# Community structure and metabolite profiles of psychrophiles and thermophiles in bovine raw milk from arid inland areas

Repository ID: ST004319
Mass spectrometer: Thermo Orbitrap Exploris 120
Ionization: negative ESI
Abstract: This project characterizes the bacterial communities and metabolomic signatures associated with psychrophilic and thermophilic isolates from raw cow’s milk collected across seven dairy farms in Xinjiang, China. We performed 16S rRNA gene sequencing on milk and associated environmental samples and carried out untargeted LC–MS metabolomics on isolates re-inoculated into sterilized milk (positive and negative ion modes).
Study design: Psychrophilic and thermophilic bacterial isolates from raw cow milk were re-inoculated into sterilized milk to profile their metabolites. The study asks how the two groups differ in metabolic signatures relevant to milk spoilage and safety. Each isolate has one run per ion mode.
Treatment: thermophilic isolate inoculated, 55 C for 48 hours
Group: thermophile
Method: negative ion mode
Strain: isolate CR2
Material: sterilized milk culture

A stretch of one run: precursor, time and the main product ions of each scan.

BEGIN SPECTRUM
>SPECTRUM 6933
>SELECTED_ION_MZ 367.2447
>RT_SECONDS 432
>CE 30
1. 352.171 / 286
2. 339.196 / 354
3. 298.123 / 942
4. 298.078 / 250
5. 283.099 / 510
6. 270.127 / 507
7. 269.121 / 358
8. 231.067 / 999
9. 85.058 / 247
END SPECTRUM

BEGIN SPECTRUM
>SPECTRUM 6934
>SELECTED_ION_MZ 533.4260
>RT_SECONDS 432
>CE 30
1. 533.425 / 999
2. 408.216 / 15
3. 262.827 / 11
4. 261.818 / 18
5. 246.831 / 41
6. 245.833 / 16
7. 201.041 / 13
8. 96.960 / 23
9. 73.957 / 10
END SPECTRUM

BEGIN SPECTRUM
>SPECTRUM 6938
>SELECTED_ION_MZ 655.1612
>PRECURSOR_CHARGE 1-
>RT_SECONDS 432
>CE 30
1. 608.560 / 115
2. 523.245 / 181
3. 505.055 / 416
4. 504.057 / 407
5. 391.970 / 103
6. 390.966 / 999
7. 389.969 / 978
8. 388.968 / 974
9. 355.325 / 179
10. 223.029 / 185
11. 165.041 / 344
12. 149.010 / 100
13. 116.929 / 109
14. 91.022 / 497
END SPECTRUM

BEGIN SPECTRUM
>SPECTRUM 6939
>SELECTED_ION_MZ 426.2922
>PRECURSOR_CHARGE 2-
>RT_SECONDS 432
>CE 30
1. 755.622 / 9
2. 428.295 / 16
3. 427.794 / 160
4. 426.293 / 999
5. 143.981 / 11
6. 96.961 / 28
END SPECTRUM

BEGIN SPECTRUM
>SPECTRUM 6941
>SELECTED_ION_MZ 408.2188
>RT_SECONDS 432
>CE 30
1. 408.220 / 999
2. 391.235 / 47
3. 381.208 / 24
4. 340.132 / 26
5. 339.150 / 38
6. 312.138 / 39
7. 311.155 / 121
8. 310.145 / 11
9. 297.113 / 9
10. 284.144 / 25
11. 273.075 / 91
12. 272.094 / 239
13. 245.082 / 11
14. 229.039 / 13
END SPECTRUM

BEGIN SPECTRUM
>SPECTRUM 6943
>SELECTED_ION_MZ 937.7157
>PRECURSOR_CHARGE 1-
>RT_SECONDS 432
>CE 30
1. 919.461 / 53
2. 749.466 / 87
3. 541.210 / 77
4. 526.191 / 81
5. 495.288 / 48
6. 280.234 / 51
7. 279.234 / 186
8. 277.217 / 45
9. 255.234 / 48
10. 171.166 / 48
11. 141.863 / 43
12. 117.928 / 40
13. 116.929 / 999
14. 100.934 / 87
END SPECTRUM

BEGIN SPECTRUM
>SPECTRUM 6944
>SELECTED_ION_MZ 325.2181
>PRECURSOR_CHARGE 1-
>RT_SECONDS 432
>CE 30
1. 325.220 / 999
2. 275.015 / 8
3. 228.076 / 9
4. 205.161 / 31
5. 163.113 / 193
6. 149.098 / 180
7. 107.051 / 19
8. 80.003 / 8
END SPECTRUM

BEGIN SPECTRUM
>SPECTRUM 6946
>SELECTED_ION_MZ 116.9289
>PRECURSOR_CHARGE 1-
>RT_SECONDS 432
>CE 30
1. 116.929 / 999
2. 99.926 / 22
END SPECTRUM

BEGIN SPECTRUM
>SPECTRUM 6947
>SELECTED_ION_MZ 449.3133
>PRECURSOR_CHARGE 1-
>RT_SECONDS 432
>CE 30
1. 391.216 / 999
2. 281.323 / 177
3. 271.033 / 246
4. 269.037 / 164
5. 198.119 / 158
6. 121.134 / 173
END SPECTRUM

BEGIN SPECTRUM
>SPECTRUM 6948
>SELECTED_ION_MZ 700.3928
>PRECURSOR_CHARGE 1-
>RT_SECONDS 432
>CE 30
1. 664.373 / 406
2. 600.412 / 194
3. 598.453 / 214
4. 582.465 / 97
5. 516.479 / 158
6. 392.191 / 298
7. 283.265 / 174
8. 281.249 / 338
9. 279.233 / 88
10. 253.217 / 90
11. 152.996 / 145
12. 116.929 / 999
13. 100.934 / 104
14. 80.965 / 299
END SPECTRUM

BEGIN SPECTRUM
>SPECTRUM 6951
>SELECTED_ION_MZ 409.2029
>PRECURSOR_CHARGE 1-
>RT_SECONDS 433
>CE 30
1. 409.203 / 999
2. 392.234 / 12
3. 391.235 / 103
4. 340.132 / 52
5. 339.146 / 17
6. 325.111 / 8
7. 312.136 / 81
8. 311.152 / 26
9. 284.143 / 54
10. 274.081 / 10
11. 273.076 / 188
12. 272.093 / 73
13. 269.118 / 10
14. 245.082 / 8
END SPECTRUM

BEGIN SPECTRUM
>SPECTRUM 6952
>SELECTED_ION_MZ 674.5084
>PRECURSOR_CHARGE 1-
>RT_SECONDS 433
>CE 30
1. 674.505 / 999
2. 283.265 / 8
3. 282.253 / 23
4. 281.249 / 30
5. 256.237 / 19
6. 255.234 / 42
7. 152.996 / 32
8. 116.929 / 8
9. 110.986 / 40
10. 96.960 / 29
11. 78.959 / 25
12. 75.058 / 6
13. 74.947 / 45
END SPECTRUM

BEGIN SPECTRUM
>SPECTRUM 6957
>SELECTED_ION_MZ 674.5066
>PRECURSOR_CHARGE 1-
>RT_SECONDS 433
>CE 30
1. 674.505 / 999
2. 594.550 / 6
3. 283.264 / 6
4. 282.253 / 14
5. 281.249 / 22
6. 256.237 / 14
7. 255.234 / 29
8. 152.996 / 23
9. 116.929 / 7
10. 110.986 / 31
11. 96.960 / 33
12. 78.959 / 16
13. 75.058 / 7
14. 74.947 / 45
END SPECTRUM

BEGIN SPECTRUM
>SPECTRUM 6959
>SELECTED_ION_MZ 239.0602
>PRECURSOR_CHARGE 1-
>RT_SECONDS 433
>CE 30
1. 224.029 / 74
2. 223.029 / 999
3. 91.022 / 58
END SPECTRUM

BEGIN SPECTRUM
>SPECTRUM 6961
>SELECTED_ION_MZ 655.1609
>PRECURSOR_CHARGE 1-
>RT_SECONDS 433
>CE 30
1. 523.242 / 106
2. 506.055 / 149
3. 505.055 / 227
4. 391.967 / 304
5. 390.966 / 729
6. 389.968 / 340
7. 388.968 / 260
8. 224.029 / 98
9. 223.029 / 285
10. 166.042 / 104
11. 165.041 / 661
12. 116.929 / 166
13. 93.002 / 95
14. 91.022 / 999
END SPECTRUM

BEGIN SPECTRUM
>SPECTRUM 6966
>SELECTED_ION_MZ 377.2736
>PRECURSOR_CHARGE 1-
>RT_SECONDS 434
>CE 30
1. 306.456 / 892
2. 252.942 / 948
3. 226.134 / 918
4. 192.310 / 999
5. 117.761 / 871
6. 70.677 / 885
END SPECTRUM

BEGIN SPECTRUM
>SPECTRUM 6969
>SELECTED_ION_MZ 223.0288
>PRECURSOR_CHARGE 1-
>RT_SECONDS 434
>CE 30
1. 223.122 / 6
2. 223.086 / 8
3. 223.029 / 999
4. 222.971 / 8
END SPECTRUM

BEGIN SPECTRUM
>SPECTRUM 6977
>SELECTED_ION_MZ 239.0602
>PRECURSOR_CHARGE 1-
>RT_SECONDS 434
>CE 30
1. 225.026 / 67
2. 224.029 / 425
3. 223.029 / 999
4. 91.022 / 79
END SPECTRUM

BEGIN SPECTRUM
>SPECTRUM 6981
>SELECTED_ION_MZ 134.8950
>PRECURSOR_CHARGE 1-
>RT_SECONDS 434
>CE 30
1. 134.939 / 6
2. 134.922 / 6
3. 134.916 / 5
4. 134.895 / 999
5. 134.868 / 38
END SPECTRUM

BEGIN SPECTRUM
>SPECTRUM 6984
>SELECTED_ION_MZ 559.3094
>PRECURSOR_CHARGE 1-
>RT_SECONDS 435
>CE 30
1. 559.310 / 358
2. 391.236 / 387
3. 382.088 / 92
4. 271.020 / 81
5. 227.202 / 999
END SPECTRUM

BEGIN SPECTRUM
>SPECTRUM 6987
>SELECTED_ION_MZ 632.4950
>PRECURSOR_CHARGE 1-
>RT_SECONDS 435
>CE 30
1. 632.494 / 999
2. 586.300 / 22
3. 464.095 / 8
4. 463.100 / 16
5. 462.098 / 21
6. 461.101 / 6
7. 406.266 / 13
8. 364.254 / 45
9. 96.960 / 23
END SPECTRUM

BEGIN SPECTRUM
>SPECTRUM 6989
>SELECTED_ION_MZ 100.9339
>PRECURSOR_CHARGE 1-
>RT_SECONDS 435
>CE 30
1. 100.934 / 999
2. 83.931 / 7
3. 73.030 / 15
END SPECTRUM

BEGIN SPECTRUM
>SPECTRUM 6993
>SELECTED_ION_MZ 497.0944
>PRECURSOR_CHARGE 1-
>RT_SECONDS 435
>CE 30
1. 100.934 / 999
2. 60.017 / 267
END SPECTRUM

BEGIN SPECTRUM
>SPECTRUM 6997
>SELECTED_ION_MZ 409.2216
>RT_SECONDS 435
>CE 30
1. 392.238 / 54
2. 391.236 / 470
3. 381.207 / 51
4. 340.132 / 322
5. 339.150 / 93
6. 325.109 / 53
7. 312.136 / 414
8. 311.153 / 114
9. 297.114 / 50
10. 284.143 / 263
11. 274.081 / 84
12. 273.076 / 999
13. 272.095 / 292
14. 245.084 / 50
END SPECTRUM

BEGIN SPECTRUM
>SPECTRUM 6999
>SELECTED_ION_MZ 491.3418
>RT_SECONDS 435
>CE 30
1. 434.267 / 133
2. 433.264 / 999
END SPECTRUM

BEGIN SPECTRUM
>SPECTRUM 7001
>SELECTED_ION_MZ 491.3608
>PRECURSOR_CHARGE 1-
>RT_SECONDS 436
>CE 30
1. 434.266 / 139
2. 433.264 / 999
END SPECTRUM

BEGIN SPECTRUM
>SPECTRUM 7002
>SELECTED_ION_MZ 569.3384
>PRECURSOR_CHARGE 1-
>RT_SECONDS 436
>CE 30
1. 523.333 / 43
2. 505.322 / 30
3. 392.237 / 123
4. 391.235 / 999
END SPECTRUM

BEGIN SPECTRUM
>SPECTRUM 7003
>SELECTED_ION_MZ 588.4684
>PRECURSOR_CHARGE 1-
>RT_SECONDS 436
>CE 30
1. 588.468 / 999
2. 542.253 / 8
3. 335.211 / 6
4. 334.216 / 48
5. 333.212 / 104
6. 256.236 / 9
7. 255.233 / 34
8. 254.221 / 37
9. 253.218 / 100
10. 96.960 / 9
11. 80.965 / 20
12. 78.986 / 8
END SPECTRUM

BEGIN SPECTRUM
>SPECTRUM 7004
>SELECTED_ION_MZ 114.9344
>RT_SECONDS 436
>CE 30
1. 114.934 / 999
2. 97.932 / 22
END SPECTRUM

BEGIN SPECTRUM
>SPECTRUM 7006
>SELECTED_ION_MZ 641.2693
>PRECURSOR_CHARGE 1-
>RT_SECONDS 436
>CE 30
1. 505.321 / 175
2. 463.275 / 217
3. 117.929 / 40
4. 116.929 / 999
END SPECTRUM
